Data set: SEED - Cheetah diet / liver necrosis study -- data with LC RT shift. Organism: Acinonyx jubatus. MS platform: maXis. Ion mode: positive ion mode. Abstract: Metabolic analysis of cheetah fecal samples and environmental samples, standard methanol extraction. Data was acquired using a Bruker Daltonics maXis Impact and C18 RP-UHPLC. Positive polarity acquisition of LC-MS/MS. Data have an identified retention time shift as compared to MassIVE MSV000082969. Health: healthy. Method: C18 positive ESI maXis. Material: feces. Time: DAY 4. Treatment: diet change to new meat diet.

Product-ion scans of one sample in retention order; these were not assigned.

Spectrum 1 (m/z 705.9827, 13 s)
89.1070 = 28; 214.9188 = 46; 232.9293 = 36; 344.8781 = 39; 458.8565 = 25; 474.8337 = 46; 476.8676 = 22; 492.8403 = 37; 602.0241 = 57; 705.9813 = 100

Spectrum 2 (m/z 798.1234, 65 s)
132.0795 = 4; 160.0763 = 94; 161.0785 = 12; 177.1032 = 100; 178.1048 = 10; 192.9941 = 5

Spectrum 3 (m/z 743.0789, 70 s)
122.0585 = 15; 622.0305 = 9; 644.0096 = 100; 645.0121 = 17; 646.0192 = 4; 705.9799 = 5

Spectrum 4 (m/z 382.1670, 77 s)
84.9587 = 9; 138.0262 = 3; 156.0334 = 8; 174.0451 = 5; 184.0287 = 88; 185.0298 = 5; 202.0386 = 100; 203.0440 = 4; 220.0483 = 23; 283.0986 = 11

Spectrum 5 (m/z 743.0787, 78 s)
122.0562 = 15; 644.0098 = 100; 645.0055 = 18; 646.0128 = 3

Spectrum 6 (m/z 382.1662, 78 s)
84.9605 = 6; 138.0196 = 4; 156.0334 = 13; 184.0278 = 100; 202.0385 = 83; 203.0437 = 4; 220.0505 = 36; 221.0544 = 5; 283.0952 = 13; 301.1089 = 6

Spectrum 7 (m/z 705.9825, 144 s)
602.0174 = 23; 644.0090 = 100; 705.9819 = 41

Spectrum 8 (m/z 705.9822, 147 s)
582.0193 = 8; 602.0199 = 24; 603.0270 = 5; 644.0092 = 100; 645.0142 = 12; 705.9837 = 45

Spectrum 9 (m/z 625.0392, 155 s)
477.9897 = 5; 540.0066 = 12; 558.0175 = 4; 622.0287 = 100; 623.0314 = 18

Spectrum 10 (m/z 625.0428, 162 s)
393.9714 = 3; 475.9951 = 3; 477.9880 = 5; 540.0065 = 13; 558.0159 = 4; 622.0291 = 100; 623.0318 = 19

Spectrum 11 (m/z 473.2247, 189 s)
116.0695 = 13; 167.0830 = 4; 187.1062 = 9; 195.0769 = 64; 196.0807 = 5; 213.0860 = 4; 223.0714 = 100; 224.0732 = 9; 294.1465 = 10; 322.1371 = 9

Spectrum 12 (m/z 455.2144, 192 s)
116.0712 = 15; 122.0594 = 3; 195.0769 = 77; 196.0803 = 8; 223.0717 = 100; 224.0751 = 14; 294.1455 = 9; 322.1394 = 6
